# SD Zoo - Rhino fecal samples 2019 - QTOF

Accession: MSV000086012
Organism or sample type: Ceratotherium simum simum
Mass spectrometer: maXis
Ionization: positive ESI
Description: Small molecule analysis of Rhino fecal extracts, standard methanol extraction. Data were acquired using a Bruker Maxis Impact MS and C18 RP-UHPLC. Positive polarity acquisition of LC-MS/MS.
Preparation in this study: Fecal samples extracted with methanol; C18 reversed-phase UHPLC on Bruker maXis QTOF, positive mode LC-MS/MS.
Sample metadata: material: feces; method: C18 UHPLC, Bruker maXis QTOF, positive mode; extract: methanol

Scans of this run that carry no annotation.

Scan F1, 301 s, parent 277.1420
112.9928[0.065]
129.0709[0.052]
171.0328[0.086]
173.0529[0.176]
201.0479[1.000]
202.0485[0.119]
219.0570[0.608]
220.0603[0.059]
221.1136[0.048]

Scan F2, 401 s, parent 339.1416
95.0852[0.179]
111.0449[0.048]
111.0810[0.073]
123.0807[0.076]
139.1083[0.045]
183.0644[0.051]
209.0767[0.108]
296.2579[0.063]
296.2951[1.000]
297.2981[0.083]

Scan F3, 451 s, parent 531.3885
123.0415[0.145]
137.0582[0.065]
165.0532[0.043]
179.0678[0.063]
181.0833[0.114]
183.0646[0.042]
193.0858[0.045]
197.0804[0.056]
209.0769[0.048]
211.0943[0.041]
255.1198[0.064]
369.1839[0.038]
475.3387[0.033]
531.3887[1.000]

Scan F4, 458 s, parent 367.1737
123.0818[0.030]
195.0991[0.034]
223.0957[0.044]
324.3267[1.000]
325.3297[0.143]

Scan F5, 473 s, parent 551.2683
137.0607[0.040]
163.0727[0.033]
179.1039[0.037]
193.0864[0.040]
478.2419[0.051]
495.2800[0.056]
521.2546[0.064]
522.2527[0.036]
523.2764[0.188]
524.2788[0.048]
533.2517[0.045]
535.2691[0.074]
549.2510[0.727]
551.2651[1.000]

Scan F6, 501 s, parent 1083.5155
535.2714[1.000]
536.2751[0.360]
537.2811[0.117]
538.2874[0.035]

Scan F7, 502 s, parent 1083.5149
535.2720[1.000]
536.2742[0.367]
537.2845[0.195]
538.2883[0.045]

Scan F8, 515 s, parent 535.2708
123.0424[0.087]
137.0572[0.043]
181.0826[0.058]
207.1005[0.031]
237.1092[0.062]
255.1197[0.075]
295.1160[0.031]
463.2903[0.033]
476.2561[0.071]
509.2888[0.034]
533.2520[0.071]
533.3469[0.041]
533.4451[0.035]
535.2705[1.000]

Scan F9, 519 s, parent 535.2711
109.1030[0.052]
123.0417[0.239]
137.0602[0.071]
181.0833[0.080]
197.0797[0.081]
211.0945[0.061]
237.1107[0.052]
249.1112[0.045]
255.1201[0.183]
277.1393[0.052]
281.1321[0.054]
507.2909[0.045]
533.2458[0.048]
535.2712[1.000]

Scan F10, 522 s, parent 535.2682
123.0430[0.129]
137.0581[0.144]
181.0804[0.052]
193.0820[0.056]
195.0993[0.060]
197.0787[0.059]
233.1143[0.056]
237.1086[0.061]
255.1216[0.102]
295.1144[0.054]
477.2566[0.072]
533.2621[0.060]
533.3860[0.068]
535.2705[1.000]

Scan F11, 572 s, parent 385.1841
121.0623[0.428]
123.0415[0.600]
123.0808[0.147]
137.0570[0.237]
138.0642[0.119]
179.0691[0.183]
179.1049[0.156]
181.0842[0.426]
183.0622[0.622]
223.0938[0.159]
237.1099[0.209]
251.0871[0.141]
255.1196[1.000]
295.1527[0.122]

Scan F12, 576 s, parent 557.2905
123.0422[1.000]
179.0694[0.230]
179.1036[0.312]
181.0832[0.827]
195.1014[0.339]
197.0767[0.368]
209.0805[0.323]
223.0952[0.441]
237.1113[0.303]
239.1264[0.252]
253.1413[0.270]
255.1239[0.321]
295.1518[0.264]
309.1685[0.257]

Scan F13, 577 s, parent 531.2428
123.0420[1.000]
137.0580[0.561]
179.0691[0.282]
181.0850[0.472]
193.0855[0.185]
195.0991[0.358]
197.0780[0.565]
211.0908[0.216]
237.1108[0.255]
255.1189[0.546]
267.1189[0.214]
271.1165[0.199]
529.2651[0.194]
529.4158[0.302]

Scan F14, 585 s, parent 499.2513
123.0422[1.000]
137.0572[0.329]
177.0888[0.337]
179.1045[0.265]
181.0837[0.801]
195.1012[0.407]
197.0772[0.462]
209.0800[0.229]
223.0929[0.272]
235.1315[0.253]
237.1101[0.393]
251.1246[0.356]
255.1180[0.279]
295.1515[0.388]

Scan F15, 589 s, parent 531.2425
123.0415[0.483]
137.0573[0.322]
179.0671[0.149]
193.0826[0.136]
195.1021[0.176]
197.0798[0.249]
209.0789[0.127]
211.0939[0.138]
237.1101[0.139]
255.1216[0.259]
267.1181[0.161]
269.1354[0.147]
529.2604[0.161]
529.4615[1.000]

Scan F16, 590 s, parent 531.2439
123.0416[0.457]
137.0574[0.322]
181.0840[0.261]
183.0618[0.150]
193.0830[0.137]
195.1004[0.160]
197.0779[0.301]
209.0774[0.240]
211.0939[0.175]
237.1088[0.227]
255.1202[0.319]
269.1361[0.218]
529.4002[0.128]
529.4577[1.000]

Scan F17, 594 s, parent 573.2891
123.0419[1.000]
137.0585[0.576]
181.0836[0.669]
183.0623[0.386]
195.0992[0.451]
197.0791[0.414]
209.0789[0.372]
223.0946[0.351]
237.1113[0.375]
255.1198[0.486]
295.1500[0.416]
313.1617[0.337]
329.1583[0.477]
571.3056[0.286]

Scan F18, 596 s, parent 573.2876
123.0423[1.000]
137.0569[0.657]
181.0849[0.852]
183.0634[0.300]
195.0992[0.407]
197.0770[0.598]
209.0783[0.245]
237.1104[0.381]
251.1257[0.282]
255.1208[0.319]
295.1512[0.273]
313.1604[0.343]
329.1578[0.518]
571.3013[0.253]

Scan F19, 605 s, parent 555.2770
123.0419[1.000]
137.0580[0.536]
181.0830[0.692]
195.0986[0.554]
209.0784[0.457]
237.1100[0.413]
251.1235[0.495]
262.2526[0.378]
267.1193[0.376]
270.2782[0.421]
295.1523[0.463]
309.1656[0.367]
536.5081[0.512]
555.2843[0.411]

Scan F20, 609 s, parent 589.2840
123.0423[1.000]
137.0580[0.469]
181.0840[0.681]
183.0636[0.410]
193.0823[0.373]
195.0990[0.367]
197.0787[0.562]
209.0784[0.309]
237.1139[0.311]
255.1213[0.368]
309.1693[0.283]
329.1562[0.614]
587.4576[0.377]
587.5016[0.384]

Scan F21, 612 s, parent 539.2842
123.0424[1.000]
181.0845[0.844]
193.0854[0.327]
195.0980[0.577]
209.0790[0.311]
223.0940[0.358]
235.1303[0.473]
237.1095[0.371]
252.2688[0.425]
270.2809[0.938]
277.1433[0.374]
295.1503[0.488]
524.5014[0.882]
537.2865[0.339]

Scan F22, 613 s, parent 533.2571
123.0423[1.000]
137.0575[0.634]
179.0677[0.245]
181.0839[0.559]
183.0621[0.293]
193.0833[0.244]
195.0998[0.323]
197.0784[0.652]
209.0782[0.229]
211.0919[0.264]
255.1202[0.804]
262.2534[0.281]
531.3650[0.414]
533.2550[0.233]

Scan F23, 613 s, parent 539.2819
123.0428[1.000]
179.0686[0.362]
181.0836[0.549]
193.0831[0.494]
209.0764[0.335]
223.0948[0.419]
237.1103[0.499]
262.2533[0.454]
270.2778[0.481]
295.1518[0.587]
524.5037[0.523]
537.2669[0.333]
537.3025[0.347]
539.2846[0.353]

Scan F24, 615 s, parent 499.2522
123.0419[1.000]
137.0569[0.687]
179.0675[0.385]
179.1050[0.382]
181.0831[0.798]
193.0833[0.483]
195.1003[0.494]
197.0792[0.505]
223.0937[0.458]
235.1297[0.595]
237.1091[0.803]
255.1201[0.650]
267.1201[0.336]
295.1507[0.513]

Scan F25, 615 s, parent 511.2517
123.0417[0.780]
137.0585[0.456]
181.0843[0.525]
193.0839[0.430]
195.0992[0.313]
209.0790[0.604]
223.0964[0.385]
237.1100[0.525]
242.2491[0.388]
267.1219[0.297]
270.2820[0.354]
284.2959[0.445]
494.4937[1.000]
511.2505[0.386]

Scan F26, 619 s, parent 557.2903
123.0419[1.000]
137.0579[0.442]
179.1034[0.326]
181.0839[0.602]
193.0836[0.311]
197.0783[0.553]
209.0786[0.348]
223.0960[0.300]
237.1100[0.583]
252.2685[0.314]
255.1198[0.391]
264.2686[0.801]
295.1507[0.442]
557.2946[0.361]

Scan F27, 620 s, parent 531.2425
123.0422[1.000]
137.0576[0.518]
179.0680[0.235]
181.0830[0.366]
183.0630[0.263]
193.0828[0.241]
195.0994[0.191]
197.0773[0.468]
209.0791[0.290]
211.0951[0.220]
223.0953[0.186]
255.1206[0.483]
267.1208[0.184]
529.4479[0.339]

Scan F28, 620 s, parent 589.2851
123.0419[1.000]
137.0563[0.737]
181.0831[0.885]
183.0629[0.268]
197.0773[0.509]
209.0790[0.429]
237.1097[0.412]
255.1192[0.575]
269.1361[0.339]
311.1458[0.309]
313.1627[0.267]
329.1560[0.711]
587.5046[0.284]
587.5394[0.265]

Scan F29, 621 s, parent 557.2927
123.0420[1.000]
137.0576[0.594]
179.0684[0.361]
181.0829[0.887]
183.0638[0.343]
195.0990[0.630]
197.0779[0.521]
223.0951[0.446]
235.1311[0.373]
237.1121[0.404]
255.1210[0.493]
264.2690[0.380]
295.1509[0.559]
313.1605[0.399]

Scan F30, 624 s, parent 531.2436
123.0423[1.000]
137.0574[0.559]
181.0845[0.509]
193.0849[0.230]
197.0791[0.550]
209.0791[0.359]
211.0942[0.389]
223.0966[0.260]
237.1110[0.348]
255.1211[0.540]
267.1213[0.219]
329.1562[0.219]
529.3492[0.204]
529.3988[0.202]

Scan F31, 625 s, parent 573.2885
123.0422[0.588]
137.0570[0.396]
181.0833[0.628]
195.1003[0.226]
197.0785[0.492]
211.0939[0.274]
237.1102[0.351]
255.1207[0.565]
295.1508[0.236]
311.1469[0.240]
329.1563[0.300]
552.5361[0.333]
571.5057[1.000]
573.2871[0.277]

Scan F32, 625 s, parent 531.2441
123.0420[1.000]
137.0574[0.557]
179.0668[0.268]
181.0830[0.550]
195.0991[0.295]
197.0777[0.503]
209.0777[0.371]
211.0921[0.297]
237.1092[0.375]
255.1207[0.573]
267.1201[0.239]
529.2698[0.212]
529.4190[0.240]
529.4601[0.281]

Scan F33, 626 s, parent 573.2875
123.0412[0.958]
137.0576[0.324]
181.0837[0.870]
197.0792[0.479]
209.0770[0.273]
211.0947[0.285]
223.0958[0.276]
237.1106[0.523]
255.1203[0.381]
295.1515[0.355]
329.1577[0.403]
552.5325[0.625]
571.5068[1.000]
573.2946[0.277]

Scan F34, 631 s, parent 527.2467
123.0418[1.000]
137.0575[0.268]
181.0834[0.420]
195.0990[0.307]
209.0786[0.421]
223.0941[0.265]
237.1103[0.327]
242.2498[0.344]
266.2854[0.401]
267.1214[0.276]
284.2972[0.538]
508.5075[0.838]
509.5141[0.297]
525.2875[0.281]

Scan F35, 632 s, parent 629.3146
123.0426[1.000]
137.0576[0.536]
179.0679[0.354]
181.0843[0.643]
193.0818[0.303]
195.0998[0.454]
197.0783[0.398]
209.0779[0.490]
235.1313[0.290]
237.1121[0.521]
255.1210[0.625]
311.1481[0.323]
313.1624[0.307]
329.1584[0.686]

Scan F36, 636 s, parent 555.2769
123.0416[1.000]
137.0586[0.421]
179.1037[0.418]
181.0821[0.925]
193.0832[0.443]
195.0984[0.403]
197.0791[0.497]
209.0780[0.489]
235.1293[0.371]
237.1099[0.760]
251.1245[0.402]
295.1496[0.498]
538.5185[0.490]
553.2901[0.375]

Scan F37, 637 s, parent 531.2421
123.0414[1.000]
137.0576[0.759]
179.0661[0.415]
181.0836[0.477]
183.0638[0.278]
193.0829[0.284]
195.0991[0.315]
197.0784[0.567]
209.0782[0.427]
211.0951[0.369]
237.1091[0.286]
251.1249[0.268]
253.1056[0.260]
255.1196[0.640]

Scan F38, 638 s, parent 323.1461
123.0429[0.274]
177.0907[0.130]
179.0665[0.127]
191.0686[0.136]
193.0834[0.218]
209.0791[0.257]
235.1285[0.216]
263.1598[0.262]
265.1046[0.289]
267.1208[0.246]
321.1308[0.332]
321.1691[0.346]
321.2029[0.170]
323.1447[1.000]

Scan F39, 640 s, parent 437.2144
121.0631[0.291]
123.0413[1.000]
177.0891[0.291]
179.0692[0.328]
181.0843[0.285]
193.0835[0.311]
209.0787[0.611]
223.0933[0.277]
235.1284[0.343]
237.1084[0.422]
307.1497[0.281]
435.2003[0.347]
435.2642[0.295]
437.2155[0.726]

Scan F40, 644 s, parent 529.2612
123.0419[1.000]
137.0578[0.494]
179.0678[0.437]
181.0839[0.626]
195.0995[0.328]
197.0800[0.512]
209.0794[0.454]
211.0949[0.299]
223.0954[0.340]
235.1288[0.239]
237.1100[0.311]
255.1217[0.365]
267.1201[0.366]
529.2667[0.241]

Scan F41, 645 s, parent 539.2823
123.0427[0.952]
181.0832[0.570]
209.0794[0.564]
223.0950[0.523]
235.1314[0.426]
237.1108[0.710]
242.2492[0.581]
278.2861[0.460]
295.1518[0.535]
296.2947[0.597]
520.5107[1.000]
522.5193[0.424]
537.2675[0.570]
539.2820[0.428]

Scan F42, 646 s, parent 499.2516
123.0417[1.000]
137.0568[0.526]
179.0678[0.364]
181.0827[0.834]
183.0634[0.317]
193.0833[0.413]
195.0983[0.615]
197.0775[0.381]
223.0943[0.448]
235.1309[0.291]
237.1100[0.701]
255.1210[0.479]
295.1513[0.393]
309.1651[0.292]

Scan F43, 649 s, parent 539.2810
123.0419[1.000]
179.0683[0.485]
179.1046[0.383]
181.0840[0.680]
193.0834[0.381]
195.0986[0.488]
209.0772[0.391]
235.1313[0.438]
237.1104[0.849]
255.1165[0.338]
293.1366[0.454]
295.1485[0.410]
537.2723[0.408]
539.2792[0.383]

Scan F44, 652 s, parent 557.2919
123.0420[1.000]
137.0577[0.420]
181.0840[0.844]
195.0996[0.518]
197.0776[0.414]
209.0782[0.384]
221.1151[0.250]
223.0949[0.280]
237.1087[0.420]
251.1232[0.254]
255.1207[0.394]
295.1541[0.299]
313.1627[0.250]
557.2936[0.281]

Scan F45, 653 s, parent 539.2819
123.0423[0.754]
181.0843[1.000]
193.0842[0.410]
195.0998[0.374]
197.0802[0.521]
209.0793[0.416]
221.1146[0.412]
223.0939[0.467]
237.1104[0.792]
293.1367[0.450]
295.1542[0.542]
522.5249[0.487]
537.2666[0.412]
539.2836[0.397]

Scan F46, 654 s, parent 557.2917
123.0415[1.000]
137.0574[0.687]
181.0828[0.731]
195.0982[0.427]
197.0764[0.355]
209.0789[0.343]
221.1175[0.302]
223.0950[0.412]
237.1100[0.395]
251.1258[0.383]
253.1049[0.297]
255.1199[0.332]
295.1520[0.444]
557.2888[0.400]

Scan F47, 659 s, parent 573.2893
123.0416[1.000]
137.0581[0.655]
181.0847[0.743]
193.0841[0.335]
195.0989[0.379]
197.0791[0.755]
211.0932[0.435]
237.1098[0.480]
251.1273[0.341]
253.1051[0.418]
255.1210[0.628]
269.1334[0.374]
295.1510[0.712]
329.1572[0.622]

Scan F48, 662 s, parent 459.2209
121.0623[0.275]
123.0418[1.000]
137.0571[0.846]
179.0662[0.273]
181.0836[0.548]
183.0632[0.764]
195.1010[0.252]
197.0781[0.399]
209.0780[0.370]
237.1103[0.209]
253.1403[0.275]
255.1194[0.876]
269.1350[0.704]
329.1580[0.250]

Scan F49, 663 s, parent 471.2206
123.0420[1.000]
137.0564[0.336]
179.0680[0.277]
181.0820[0.438]
193.0826[0.327]
195.0996[0.388]
197.0790[0.328]
207.0998[0.318]
209.0787[0.781]
223.0960[0.345]
235.1313[0.270]
237.1122[0.314]
255.1201[0.313]
281.1350[0.345]

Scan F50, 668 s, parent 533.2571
123.0422[1.000]
137.0579[0.630]
179.0694[0.245]
181.0833[0.374]
183.0626[0.283]
195.0992[0.298]
197.0788[0.635]
209.0768[0.260]
211.0930[0.293]
237.1076[0.245]
255.1213[0.779]
531.2877[0.317]
531.3825[0.296]
533.2590[0.241]

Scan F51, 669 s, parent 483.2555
123.0420[1.000]
137.0577[0.348]
163.0737[0.285]
179.0695[0.354]
181.0838[0.607]
193.0852[0.286]
195.1011[0.419]
209.0763[0.523]
223.0941[0.454]
235.1301[0.344]
237.1098[0.569]
295.1526[0.352]
481.2697[0.344]
483.2570[0.418]

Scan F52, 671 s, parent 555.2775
123.0422[1.000]
137.0573[0.427]
179.0682[0.350]
181.0837[0.684]
193.0832[0.287]
195.1000[0.480]
209.0798[0.282]
235.1317[0.244]
237.1104[0.493]
251.1271[0.249]
253.1069[0.271]
255.1215[0.366]
295.1535[0.349]
553.2906[0.260]

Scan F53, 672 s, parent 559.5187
123.0424[0.117]
137.0576[0.046]
181.0839[0.083]
183.0631[0.040]
195.0984[0.052]
197.0779[0.066]
209.0798[0.040]
221.1165[0.028]
223.0938[0.046]
237.1116[0.061]
251.1248[0.037]
255.1207[0.048]
295.1523[0.036]
559.5182[1.000]

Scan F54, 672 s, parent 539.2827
123.0427[0.199]
137.0571[0.098]
181.0836[0.172]
195.0994[0.089]
197.0783[0.080]
209.0782[0.093]
237.1103[0.117]
277.1428[0.098]
281.2962[0.134]
282.2804[1.000]
283.2832[0.139]
295.1525[0.151]
299.3076[0.196]
537.2610[0.104]

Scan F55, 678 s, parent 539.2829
123.0421[0.162]
181.0844[0.118]
195.0987[0.095]
209.0780[0.087]
223.0945[0.112]
235.1318[0.092]
237.1086[0.112]
281.2953[0.121]
282.2798[1.000]
283.2835[0.204]
293.1358[0.094]
295.1534[0.085]
299.3051[0.246]
539.2841[0.083]

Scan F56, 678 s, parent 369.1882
123.0422[0.657]
179.0665[0.389]
181.0829[0.357]
183.0631[0.724]
195.0977[0.231]
197.0792[0.299]
209.0769[0.309]
223.0941[0.268]
235.1309[0.208]
237.1089[1.000]
255.1203[0.435]
309.1688[0.247]
367.2060[0.310]
369.1875[0.545]

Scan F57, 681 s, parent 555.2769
123.0424[1.000]
137.0572[0.419]
181.0835[0.676]
193.0827[0.350]
195.0987[0.625]
209.0792[0.473]
221.1149[0.330]
223.0939[0.343]
235.1301[0.456]
237.1105[0.607]
251.1254[0.354]
267.1201[0.390]
295.1507[0.493]
553.2913[0.374]

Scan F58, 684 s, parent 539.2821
123.0419[0.733]
179.0677[0.338]
181.0834[0.454]
193.0830[0.252]
195.0985[0.296]
209.0800[0.271]
223.0927[0.241]
235.1316[0.257]
237.1091[0.453]
282.2799[1.000]
283.2820[0.237]
295.1522[0.249]
299.3071[0.239]
537.2620[0.314]

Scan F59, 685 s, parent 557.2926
123.0427[0.796]
137.0579[0.590]
179.0689[0.328]
181.0834[1.000]
195.0989[0.521]
197.0791[0.325]
209.0797[0.365]
223.0957[0.315]
235.1308[0.298]
237.1097[0.646]
255.1193[0.599]
295.1520[0.649]
311.1455[0.365]
557.2966[0.318]

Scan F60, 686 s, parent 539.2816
123.0421[0.506]
137.0584[0.304]
177.0898[0.249]
181.0839[0.393]
193.0847[0.234]
209.0794[0.283]
223.0940[0.263]
235.1321[0.355]
237.1097[0.385]
282.2800[1.000]
293.1399[0.221]
295.1536[0.268]
537.2643[0.287]
539.2855[0.231]

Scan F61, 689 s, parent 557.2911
123.0414[1.000]
137.0556[0.388]
181.0834[0.820]
195.0998[0.660]
197.0792[0.510]
209.0777[0.421]
223.0934[0.442]
235.1306[0.324]
237.1092[0.652]
253.1049[0.303]
253.1397[0.347]
255.1213[0.558]
295.1505[0.460]
557.2907[0.331]

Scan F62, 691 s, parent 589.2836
123.0419[1.000]
137.0570[0.703]
181.0842[0.596]
193.0852[0.296]
195.0996[0.375]
197.0787[0.611]
209.0795[0.487]
211.0932[0.392]
223.0942[0.298]
237.1110[0.378]
255.1212[0.675]
311.1447[0.417]
325.1606[0.319]
329.1566[0.689]

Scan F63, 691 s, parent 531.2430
123.0420[1.000]
137.0586[0.563]
179.0680[0.292]
181.0851[0.398]
193.0845[0.324]
195.0978[0.291]
197.0790[0.437]
209.0784[0.328]
211.0924[0.262]
237.1113[0.327]
255.1220[0.566]
267.1199[0.273]
529.2630[0.309]
529.4241[0.288]

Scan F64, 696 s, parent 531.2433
123.0423[1.000]
137.0577[0.514]
179.0681[0.215]
181.0847[0.541]
195.0987[0.286]
197.0777[0.572]
209.0804[0.445]
211.0941[0.281]
223.0941[0.255]
237.1095[0.232]
255.1208[0.615]
267.1219[0.258]
529.2693[0.209]
529.4194[0.229]

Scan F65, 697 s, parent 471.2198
123.0414[1.000]
137.0579[0.289]
181.0840[0.570]
193.0824[0.430]
195.0997[0.393]
197.0801[0.337]
209.0779[0.630]
221.1148[0.248]
223.0939[0.369]
237.1100[0.351]
251.0909[0.291]
255.1207[0.390]
267.1205[0.481]
469.2392[0.458]

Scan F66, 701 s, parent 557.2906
123.0416[1.000]
137.0576[0.466]
179.0678[0.368]
181.0835[0.874]
193.0849[0.404]
195.0985[0.558]
197.0789[0.526]
223.0942[0.389]
237.1102[0.831]
239.1266[0.349]
251.1255[0.348]
255.1210[0.524]
295.1525[0.563]
311.1470[0.347]

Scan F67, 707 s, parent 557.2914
123.0414[1.000]
137.0575[0.633]
179.0691[0.447]
181.0832[0.885]
195.0990[0.581]
197.0793[0.539]
209.0779[0.389]
223.0937[0.503]
237.1098[0.405]
295.1522[0.447]
311.1466[0.389]
313.1619[0.322]
555.2730[0.311]
557.2933[0.346]

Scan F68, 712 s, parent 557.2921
123.0423[0.917]
137.0574[0.717]
181.0835[1.000]
183.0632[0.321]
195.0989[0.417]
197.0781[0.413]
223.0943[0.545]
235.1299[0.329]
237.1091[0.477]
251.1244[0.366]
255.1178[0.477]
311.1485[0.391]
555.2827[0.337]
557.2894[0.363]

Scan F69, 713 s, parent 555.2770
123.0418[0.984]
137.0574[0.533]
179.0679[0.383]
181.0831[1.000]
193.0840[0.346]
195.0995[0.488]
197.0789[0.487]
209.0761[0.355]
223.0932[0.507]
237.1086[0.686]
255.1204[0.539]
295.1523[0.612]
309.1686[0.347]
553.2974[0.466]

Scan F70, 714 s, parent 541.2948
123.0418[1.000]
137.0572[0.384]
181.0831[0.851]
193.0845[0.314]
195.0994[0.562]
209.0776[0.396]
223.0926[0.382]
235.1310[0.455]
237.1099[0.662]
251.1260[0.514]
267.1211[0.389]
295.1521[0.674]
539.2792[0.326]
541.2948[0.335]

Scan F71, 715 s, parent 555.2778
123.0413[1.000]
137.0572[0.507]
181.0836[0.916]
193.0832[0.383]
195.0991[0.552]
197.0783[0.363]
209.0788[0.446]
223.0963[0.334]
237.1111[0.564]
255.1204[0.620]
295.1527[0.420]
313.1623[0.377]
553.2916[0.384]
555.2816[0.407]

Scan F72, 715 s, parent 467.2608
123.0423[1.000]
181.0836[0.380]
193.0826[0.343]
195.0992[0.309]
207.1001[0.295]
209.0800[0.492]
221.1129[0.463]
223.0939[0.579]
235.1311[0.354]
237.1102[0.356]
267.1211[0.313]
295.1521[0.298]
465.2411[0.514]
467.2602[0.363]

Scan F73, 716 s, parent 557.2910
123.0418[1.000]
137.0575[0.554]
179.1053[0.248]
181.0835[0.811]
193.0811[0.276]
195.0999[0.438]
197.0779[0.355]
209.0780[0.434]
223.0953[0.392]
235.1303[0.232]
237.1088[0.533]
255.1209[0.352]
311.1475[0.290]
557.2912[0.322]

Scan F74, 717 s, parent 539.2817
123.0426[1.000]
137.0581[0.446]
181.0841[0.708]
193.0844[0.414]
195.0980[0.728]
197.0780[0.430]
223.0932[0.512]
235.1298[0.412]
237.1098[0.809]
251.1253[0.422]
267.1211[0.405]
293.1360[0.403]
295.1501[0.577]
537.3012[0.644]

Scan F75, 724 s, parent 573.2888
121.0645[1.000]
123.0413[0.676]
137.0574[0.302]
138.0913[0.288]
181.0836[0.475]
183.0631[0.213]
195.1003[0.414]
197.0791[0.353]
223.0930[0.203]
237.1105[0.307]
255.1210[0.315]
267.1210[0.229]
311.1480[0.244]
329.1568[0.278]

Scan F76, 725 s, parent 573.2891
121.0654[1.000]
123.0425[0.499]
137.0577[0.232]
138.0917[0.204]
181.0860[0.245]
195.1004[0.205]
197.0784[0.198]
209.0797[0.150]
211.0915[0.124]
223.0959[0.135]
237.1124[0.209]
255.1194[0.264]
313.1603[0.126]
571.3040[0.124]

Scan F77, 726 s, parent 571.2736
121.0652[1.000]
123.0406[0.333]
137.0588[0.254]
138.0916[0.352]
181.0847[0.253]
193.0822[0.121]
195.1007[0.203]
197.0786[0.215]
211.0929[0.180]
223.0941[0.132]
237.1087[0.187]
255.1202[0.126]
295.1518[0.142]
569.3162[0.148]
